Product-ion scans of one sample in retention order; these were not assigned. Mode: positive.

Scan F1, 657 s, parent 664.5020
117.095 46
157.126 22
175.137 42
186.129 24
233.178 24
313.202 27
331.213 23
351.229 23
371.244 24
380.250 49
380.751 21
389.254 72
409.270 63
409.772 23
438.291 71
438.793 30
447.296 100
467.312 66
467.814 33
496.332 52
496.836 30
505.338 82
506.340 23
525.354 39
554.374 26
563.378 69
621.420 77
622.423 27

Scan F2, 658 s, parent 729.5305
115.080 38
117.096 100
157.127 47
175.137 87
233.179 40
347.208 40
380.249 40
389.254 65
405.248 57
409.270 41
417.266 51
438.293 44
446.289 59
447.294 76
463.291 53
467.315 46
475.307 54
504.331 38
505.336 73
521.332 41
533.350 38
563.380 62
579.375 41
621.418 63
637.416 53
679.462 65
695.457 47
726.158 38

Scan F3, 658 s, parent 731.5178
99.086 49
117.096 83
157.127 51
175.137 65
380.250 54
388.246 67
389.255 68
405.247 63
409.268 63
417.268 84
417.768 48
438.291 65
446.291 88
447.294 100
463.291 57
467.313 77
475.309 87
496.333 56
504.330 82
504.834 53
505.338 90
533.353 69
562.371 59
563.379 84
621.422 75
637.417 55
679.463 81
695.458 63

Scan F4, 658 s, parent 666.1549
117.096 46
175.137 38
186.129 27
233.179 23
313.203 28
331.214 24
351.229 24
371.244 26
380.250 41
389.254 71
409.271 60
409.773 27
438.292 64
438.794 32
447.296 100
448.300 24
467.313 57
467.814 30
496.333 45
496.838 26
505.337 84
506.341 22
525.355 36
554.377 25
563.380 77
564.383 23
621.422 87
622.427 31

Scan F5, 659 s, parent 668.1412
117.096 49
175.137 34
186.129 29
313.202 32
331.213 27
351.230 34
371.245 26
380.249 57
389.254 74
409.272 80
409.773 30
438.293 85
438.794 40
447.297 100
448.300 26
467.313 78
467.815 43
496.333 62
496.835 32
505.339 75
506.341 23
525.355 42
525.855 24
554.375 27
563.379 72
564.382 25
621.421 85
622.425 29

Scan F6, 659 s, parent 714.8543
117.096 100
157.127 54
175.138 73
186.129 45
233.179 41
389.256 64
395.257 40
419.265 68
424.275 50
438.291 52
447.296 78
453.299 47
467.315 62
477.309 62
482.319 63
505.339 75
511.338 61
535.347 45
540.361 42
563.380 67
593.390 42
621.423 64
651.431 50
667.460 47
667.794 58
679.463 58
709.474 64
711.823 57

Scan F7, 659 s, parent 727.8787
117.096 93
175.137 90
233.179 62
388.248 59
389.255 66
405.250 58
409.270 63
417.269 74
438.291 72
446.290 92
447.296 100
467.312 59
475.311 83
496.334 53
504.332 70
505.338 82
525.354 48
533.352 60
562.373 54
563.380 73
579.377 50
621.422 71
637.418 56
679.465 86
695.459 66
725.491 80
725.826 49
726.161 54

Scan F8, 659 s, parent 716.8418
117.095 86
361.225 53
380.250 54
389.254 65
395.256 71
409.271 74
419.264 76
424.276 92
438.294 72
438.795 47
447.297 81
453.298 93
453.799 55
467.313 59
477.309 55
482.318 100
505.339 74
511.341 84
535.348 51
540.359 57
563.382 70
569.383 49
593.393 50
621.423 68
651.436 66
679.465 80
709.476 84
714.238 55

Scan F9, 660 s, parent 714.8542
117.096 100
157.127 49
175.137 81
233.179 46
361.221 45
380.251 42
389.254 74
395.254 53
409.270 53
419.265 63
424.275 60
438.291 67
447.296 95
453.296 69
467.312 58
477.307 65
482.317 84
496.332 46
505.336 70
511.339 53
535.347 46
563.380 72
593.391 58
621.420 72
651.432 67
667.793 48
679.461 85
709.474 66

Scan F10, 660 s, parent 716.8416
117.095 80
380.249 50
389.252 69
395.254 75
409.270 82
419.263 58
424.274 71
438.290 57
447.293 74
453.296 100
453.799 46
467.312 72
477.306 50
482.317 79
482.817 55
496.335 48
505.337 66
511.337 76
525.353 46
540.359 59
563.377 62
569.379 47
593.389 44
621.419 60
651.430 61
679.461 75
709.475 62
714.483 49

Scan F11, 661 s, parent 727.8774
117.096 100
157.126 56
175.137 84
380.247 49
388.248 50
389.252 66
405.247 55
409.268 63
417.266 70
438.290 76
446.288 95
447.294 90
463.289 51
467.314 56
475.308 70
496.332 52
504.328 76
505.335 76
533.349 52
562.374 45
563.380 82
621.422 79
637.414 48
679.463 81
695.456 66
725.490 74
725.825 58
726.156 51

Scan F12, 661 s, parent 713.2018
99.086 47
117.096 100
157.126 54
175.136 90
233.179 44
380.249 63
389.253 70
395.252 72
409.270 66
419.264 72
424.275 86
438.291 94
447.294 99
453.296 99
467.312 71
477.306 78
482.316 92
496.332 54
505.335 81
511.337 90
540.358 51
563.378 78
569.379 45
593.387 66
621.421 80
651.432 74
679.463 86
709.472 91

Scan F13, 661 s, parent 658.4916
117.095 85
157.127 37
175.137 62
186.128 36
233.178 33
313.202 32
371.243 31
380.250 64
380.747 34
389.254 90
409.269 75
438.289 84
438.791 40
447.294 100
467.313 69
467.812 31
496.332 49
496.836 37
505.336 84
525.356 38
554.373 34
563.377 96
621.420 61
655.444 71
655.697 72
655.949 78
656.198 46
656.445 39

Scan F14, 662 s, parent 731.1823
99.085 59
117.096 91
157.127 51
175.137 76
186.128 54
359.224 50
380.248 61
388.248 55
389.255 93
405.248 67
409.270 64
417.266 83
438.290 84
446.288 82
447.294 100
463.289 57
467.310 68
475.309 91
496.335 53
504.330 94
505.336 95
533.349 77
562.369 56
563.377 77
621.417 74
637.415 53
679.460 70
695.455 68

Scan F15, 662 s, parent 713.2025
117.095 100
157.126 54
175.137 82
380.249 58
389.254 67
395.255 72
409.270 63
419.263 70
424.275 81
438.291 64
447.295 90
453.295 88
467.311 78
477.304 50
482.317 70
482.818 45
496.333 62
505.336 73
511.336 71
525.354 48
535.346 54
540.357 47
563.377 70
593.389 52
621.420 66
651.434 56
679.462 80
709.471 72

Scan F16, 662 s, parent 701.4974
99.086 45
117.096 100
175.137 80
313.200 40
380.251 50
389.253 70
402.261 55
409.269 72
431.281 71
433.279 69
438.288 47
447.294 73
460.303 59
467.310 65
489.326 46
491.319 62
505.335 63
525.351 49
549.360 48
563.379 62
607.407 40
621.420 57
665.445 78
679.461 72
682.134 56
682.464 85
699.230 47
699.476 58

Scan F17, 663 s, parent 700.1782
117.095 70
157.128 36
175.137 56
186.128 35
375.237 39
380.250 38
389.253 51
402.263 43
409.270 38
431.285 37
433.277 54
438.291 52
447.294 62
460.304 63
489.323 44
491.319 44
496.331 40
505.336 79
525.357 35
549.361 37
563.379 42
607.404 44
621.418 64
665.444 40
679.462 55
696.806 60
697.144 100
697.476 75

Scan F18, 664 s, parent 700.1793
117.095 100
157.127 52
175.137 80
375.239 70
380.250 67
389.254 65
402.264 70
409.270 75
431.283 68
433.280 84
438.293 63
447.295 94
460.303 63
467.313 69
489.324 68
491.319 60
496.332 53
505.335 100
518.344 53
549.361 66
563.379 88
607.404 54
621.420 80
665.445 59
679.462 96
696.810 67
697.145 65
697.478 57

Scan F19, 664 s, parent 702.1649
117.095 93
175.137 68
375.239 77
380.251 70
389.254 77
402.261 74
409.270 71
431.284 84
431.785 53
433.280 86
438.291 77
447.296 100
460.305 69
460.806 53
467.313 63
489.324 82
491.322 64
496.333 53
505.339 74
518.346 66
525.355 49
547.364 48
549.361 57
563.380 61
607.402 57
621.421 79
665.447 68
679.465 82

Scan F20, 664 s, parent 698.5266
117.096 100
175.137 85
373.243 47
375.239 56
380.250 49
389.253 70
402.264 75
409.270 81
431.283 76
433.280 61
438.293 77
447.297 92
460.304 73
467.311 61
489.323 52
491.321 71
496.335 53
505.336 75
518.345 58
525.354 42
547.366 46
549.363 41
563.377 61
607.404 56
621.419 61
665.447 62
679.461 71
696.813 53

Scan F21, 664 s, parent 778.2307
99.086 87
115.080 44
117.096 100
133.091 53
157.128 56
175.137 87
186.129 45
233.180 75
389.253 48
403.254 45
424.276 37
438.291 34
447.298 67
449.277 33
461.295 34
467.309 39
468.304 45
490.318 33
505.334 50
519.340 40
563.384 36
621.419 46
679.461 52
737.502 57
774.522 41
774.856 71
775.188 56
775.530 35

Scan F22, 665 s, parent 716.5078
117.096 87
157.126 65
175.136 65
361.222 55
380.250 55
389.254 83
395.253 79
409.269 75
419.264 91
424.275 88
438.290 97
447.296 99
453.297 100
467.309 76
477.305 72
482.317 91
482.819 52
505.337 81
511.339 76
511.839 57
535.346 57
540.357 67
563.378 74
593.389 55
621.418 81
651.430 70
679.462 90
709.472 80

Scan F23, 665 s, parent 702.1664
117.096 84
175.137 62
373.241 60
375.237 54
380.249 48
389.255 77
402.261 64
409.269 75
431.284 100
433.278 65
438.291 72
447.294 95
460.304 84
460.805 46
467.311 68
467.814 48
489.324 77
491.320 64
496.329 57
505.336 66
518.346 72
547.364 48
549.360 45
563.378 69
607.401 50
621.418 72
665.448 73
679.463 68

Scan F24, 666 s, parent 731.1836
99.085 68
115.080 50
117.096 92
157.128 63
175.136 76
347.206 60
380.248 61
388.245 55
389.253 88
405.250 62
409.270 88
417.268 74
438.291 100
446.288 75
447.293 91
463.291 49
467.310 69
475.308 89
504.328 72
505.336 95
533.350 60
562.373 47
563.377 68
621.417 97
637.415 60
679.463 70
695.456 55
729.483 55

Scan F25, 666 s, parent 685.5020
115.081 9
117.096 12
175.137 13
313.202 10
380.250 13
389.254 20
409.269 16
438.291 17
447.296 24
467.311 19
467.814 10
496.331 13
496.835 10
505.337 21
525.354 11
563.379 16
621.418 19
667.459 29
667.795 20
679.459 21
681.955 14
682.133 55
682.201 17
682.466 100
682.702 11
682.802 51
683.138 24
683.468 12

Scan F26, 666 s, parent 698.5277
117.095 93
175.137 66
373.241 57
375.238 59
380.250 54
389.254 75
402.260 64
409.271 84
431.282 97
433.280 100
438.292 85
447.296 96
460.304 100
467.312 87
489.322 83
489.824 44
491.320 86
496.333 60
505.337 84
518.345 68
525.352 51
547.363 48
549.360 56
563.378 66
607.403 76
621.419 79
665.444 74
679.460 95

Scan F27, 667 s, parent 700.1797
115.080 47
117.096 100
157.126 51
175.137 77
233.179 50
375.237 68
380.249 59
389.254 72
402.262 64
409.270 57
431.283 87
433.279 82
438.291 68
447.297 94
460.303 72
467.311 83
489.326 84
491.321 85
496.333 48
505.337 77
518.347 57
547.365 53
549.362 63
563.377 81
607.405 64
621.420 86
665.446 78
679.464 92

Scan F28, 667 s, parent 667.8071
117.096 51
157.108 32
175.137 40
186.128 34
233.178 35
313.202 43
351.227 28
371.243 33
380.249 62
389.254 83
409.270 90
409.773 35
438.292 79
438.793 45
447.296 100
448.296 28
467.312 76
467.815 36
496.332 53
496.836 37
505.337 85
525.352 48
525.856 29
554.374 32
563.379 87
583.397 31
621.420 88
622.424 32

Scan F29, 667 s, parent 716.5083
99.086 51
117.095 97
175.137 62
389.253 68
395.253 64
402.263 51
409.270 82
419.264 57
424.276 100
431.282 57
438.292 67
447.293 83
453.297 90
467.312 72
477.306 57
482.316 93
496.333 60
505.338 74
511.337 62
535.346 53
540.361 56
563.376 71
621.421 76
651.432 71
679.463 93
709.475 83
714.234 68
714.486 64

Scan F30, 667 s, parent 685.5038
117.096 54
175.137 49
186.128 24
233.178 29
313.202 25
380.249 43
389.253 58
409.269 67
409.774 27
438.293 58
438.793 30
447.295 86
467.312 51
467.816 29
496.333 47
496.834 24
505.338 75
525.354 33
563.379 63
621.421 66
667.459 35
667.791 24
679.463 76
680.463 24
682.133 49
682.466 100
682.802 49
683.137 29

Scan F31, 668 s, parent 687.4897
117.096 73
157.126 32
175.137 51
313.202 35
351.230 34
371.244 33
380.250 61
380.751 35
389.254 86
409.271 95
409.773 39
438.291 100
438.792 46
447.295 98
467.312 97
467.812 52
496.334 80
496.834 43
505.336 80
525.355 63
525.858 34
554.374 42
563.378 76
621.421 85
667.459 53
667.792 59
679.462 89
680.467 34

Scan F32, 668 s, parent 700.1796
99.086 43
117.096 91
157.126 51
175.136 71
233.179 46
375.238 59
380.248 47
389.254 76
402.262 60
409.269 78
431.284 92
433.278 100
438.290 80
447.295 95
460.304 75
467.311 75
489.323 82
491.320 72
496.334 70
505.337 95
518.346 65
547.367 45
549.364 72
563.378 80
607.405 79
621.420 79
665.445 83
679.464 92

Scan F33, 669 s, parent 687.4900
117.095 49
175.137 31
186.129 39
313.203 28
331.213 28
351.228 27
371.242 29
380.249 64
380.750 25
389.254 71
409.270 74
409.772 37
438.291 79
438.793 42
447.296 100
467.312 77
467.813 36
496.335 67
496.834 39
505.336 73
525.354 47
525.856 27
554.376 32
563.379 59
621.420 71
622.425 27
679.461 87
680.465 37

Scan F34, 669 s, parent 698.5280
117.096 98
175.137 78
375.237 67
380.249 63
389.254 74
402.262 81
409.270 72
431.282 95
433.280 83
438.290 84
447.294 100
460.304 85
467.312 80
489.323 86
491.320 77
496.333 64
505.336 87
518.347 69
525.355 50
547.364 53
549.362 62
563.379 83
607.406 73
621.420 79
665.447 81
679.461 82
696.713 67
696.968 50

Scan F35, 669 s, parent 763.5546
115.081 32
117.096 100
157.127 40
175.137 72
233.178 44
389.253 46
409.273 38
410.262 40
438.291 38
439.284 37
447.295 40
449.276 30
467.310 43
468.305 55
496.332 38
497.324 61
505.337 37
526.342 34
555.364 34
563.379 46
613.406 30
621.419 45
679.465 51
681.444 37
737.504 55
739.486 47
759.852 35
760.180 32

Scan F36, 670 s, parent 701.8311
117.095 83
175.136 64
373.240 61
375.238 66
380.248 66
389.253 73
402.261 80
409.270 83
431.281 93
433.278 90
438.291 99
447.294 98
460.304 100
460.804 50
467.311 77
489.322 93
491.320 78
496.331 67
505.334 88
518.345 69
525.354 48
547.362 49
549.362 57
563.376 65
607.405 63
621.416 75
665.445 80
679.462 94

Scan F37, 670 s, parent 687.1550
117.096 55
157.107 24
175.137 36
186.128 25
313.202 31
351.228 31
371.242 32
380.248 59
380.751 25
389.253 68
409.269 69
409.772 33
438.290 89
438.792 43
447.293 95
467.312 72
467.814 39
496.331 64
496.834 37
505.336 79
525.352 44
554.373 29
563.376 72
564.382 25
621.419 71
622.424 26
679.460 100
680.464 33

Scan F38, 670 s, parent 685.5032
117.096 53
175.137 50
186.128 33
233.177 31
313.202 30
331.212 26
351.227 26
380.248 49
389.252 71
409.270 71
409.771 28
438.289 71
438.792 37
447.293 93
467.312 69
467.814 40
496.331 65
496.833 32
505.337 87
525.354 36
525.855 29
554.372 31
563.377 85
621.419 82
622.424 27
679.461 100
680.466 36
682.465 26

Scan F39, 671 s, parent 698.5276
117.095 77
157.127 51
175.137 71
380.248 58
389.253 74
402.260 70
409.269 77
431.281 89
433.278 78
438.289 80
447.294 90
460.304 100
467.310 70
489.322 87
491.319 76
496.330 67
505.336 69
518.346 61
547.364 54
549.360 60
563.377 74
607.405 69
621.418 67
665.446 74
679.459 84
696.464 61
696.716 80
696.964 81

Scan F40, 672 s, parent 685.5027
117.095 52
157.125 25
175.136 45
186.128 27
233.177 24
313.200 29
331.210 25
351.227 27
371.241 26
380.247 49
389.250 71
409.269 67
409.771 28
438.289 79
438.790 32
447.293 100
467.309 64
467.812 36
496.331 64
496.832 34
505.334 87
525.352 37
554.372 26
563.377 75
621.417 86
622.419 30
679.458 94
680.464 37

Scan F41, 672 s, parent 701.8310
117.095 79
175.136 61
375.236 50
380.246 51
389.252 71
402.261 84
409.267 61
431.281 85
431.783 43
433.277 82
438.288 89
438.791 44
447.293 100
460.300 85
460.802 45
467.311 70
489.323 77
491.318 65
496.330 68
505.333 75
518.343 71
547.363 47
549.361 46
563.376 67
607.402 66
621.418 74
665.441 70
679.459 78

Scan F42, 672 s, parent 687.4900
117.095 50
175.137 38
186.127 34
313.200 28
351.226 38
371.242 29
380.247 69
389.252 83
409.268 89
409.770 37
438.289 100
438.791 46
447.292 97
467.308 90
467.811 50
496.330 75
496.834 38
505.335 72
525.350 52
525.854 38
554.372 41
563.376 64
621.416 79
622.419 27
679.458 90
680.464 42
685.704 32
685.954 29

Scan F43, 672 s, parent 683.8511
117.095 47
157.107 25
157.126 26
175.136 48
186.127 30
233.178 28
313.200 30
351.226 27
371.242 28
380.247 60
389.252 69
409.268 77
409.769 30
438.289 82
438.791 33
447.293 100
448.296 25
467.309 76
467.811 40
496.330 63
496.833 28
505.334 86
525.352 47
554.372 30
563.375 73
621.417 79
679.458 90
680.462 36

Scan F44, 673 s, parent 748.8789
99.084 38
115.080 41
117.095 100
157.126 67
175.136 76
233.176 52
389.252 46
405.248 45
409.267 47
417.268 37
424.275 31
438.290 42
446.286 47
447.294 56
467.307 36
475.307 41
504.327 54
505.330 59
521.328 30
533.349 44
563.375 52
621.418 54
637.409 46
679.458 50
695.454 44
701.811 29
737.500 57
745.843 35

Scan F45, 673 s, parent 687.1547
117.095 53
175.136 40
186.127 24
313.201 34
351.226 30
371.242 26
380.247 54
389.252 74
409.268 76
409.770 32
438.289 93
438.790 41
447.293 100
448.297 23
467.310 88
467.811 40
496.330 67
496.833 35
505.335 77
525.351 47
525.853 23
554.373 37
563.375 74
621.418 83
622.419 30
679.458 94
680.463 34
685.454 27

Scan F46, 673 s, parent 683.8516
117.095 52
157.124 25
175.136 48
186.128 26
233.177 26
313.201 30
331.210 28
351.226 33
371.241 28
380.248 59
380.750 26
389.252 73
409.268 81
409.770 28
438.289 90
438.790 36
447.293 93
467.309 80
467.811 37
496.330 65
496.833 35
505.334 88
525.351 52
554.372 38
563.377 79
621.418 87
679.461 100
680.463 39

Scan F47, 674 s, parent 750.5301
115.079 53
117.095 82
157.126 67
175.136 78
380.247 51
388.244 61
389.252 76
409.270 62
417.265 68
438.290 96
438.789 49
446.286 100
446.792 49
447.293 85
467.310 88
475.308 82
475.811 52
496.331 56
504.328 87
505.335 92
533.350 80
562.370 70
563.373 70
579.373 54
621.418 74
679.460 89
695.456 61
737.500 83

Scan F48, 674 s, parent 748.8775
87.050 39
99.085 51
117.095 100
157.126 61
175.137 82
233.177 50
389.251 61
405.247 46
409.268 45
417.266 73
438.287 53
446.288 65
447.293 85
463.288 49
467.309 57
475.307 70
496.330 52
504.329 64
505.333 83
525.349 48
562.368 40
562.869 43
563.377 57
621.416 70
637.406 59
679.461 64
695.455 42
737.503 91

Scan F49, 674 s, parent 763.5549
117.095 100
157.125 54
175.136 93
233.177 57
380.246 43
381.237 49
389.250 60
391.231 53
409.267 53
410.257 49
438.290 58
439.277 70
447.293 78
449.267 43
467.311 62
468.301 60
496.329 46
497.322 86
505.337 60
526.344 59
555.361 69
563.377 43
621.418 64
679.455 87
681.442 51
687.136 45
737.496 46
739.481 67

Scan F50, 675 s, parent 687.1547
117.096 59
157.109 30
175.137 40
186.129 29
313.202 31
351.229 35
371.245 30
380.250 61
389.255 82
409.271 84
409.773 42
438.292 97
438.793 43
447.296 100
467.313 84
467.814 44
496.334 77
496.836 38
505.338 90
525.356 49
525.856 31
554.377 36
563.379 82
621.422 90
622.425 32
679.464 96
680.467 41
685.460 30

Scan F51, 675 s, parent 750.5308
99.085 57
117.096 100
157.127 49
175.138 61
186.129 51
380.249 59
389.253 69
405.249 55
409.271 50
417.268 62
438.291 64
446.290 90
447.297 89
463.290 49
467.312 54
475.311 74
496.335 54
504.332 81
505.339 61
533.352 68
533.854 47
562.375 57
563.378 56
621.421 59
637.417 46
679.462 70
695.458 52
737.505 76

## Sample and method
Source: Mus musculus
Mass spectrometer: impact
Study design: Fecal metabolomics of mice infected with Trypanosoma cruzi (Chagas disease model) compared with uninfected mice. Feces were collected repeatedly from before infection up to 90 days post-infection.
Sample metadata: infection phase: post; time: day 49 post-infection; extract: 50% methanol; treatment: uninfected control; health: healthy; method: LC-MS C18 positive ESI, maXis Impact; latitude and longitude as deposited: 32.84 N, 117.26 W; material: feces
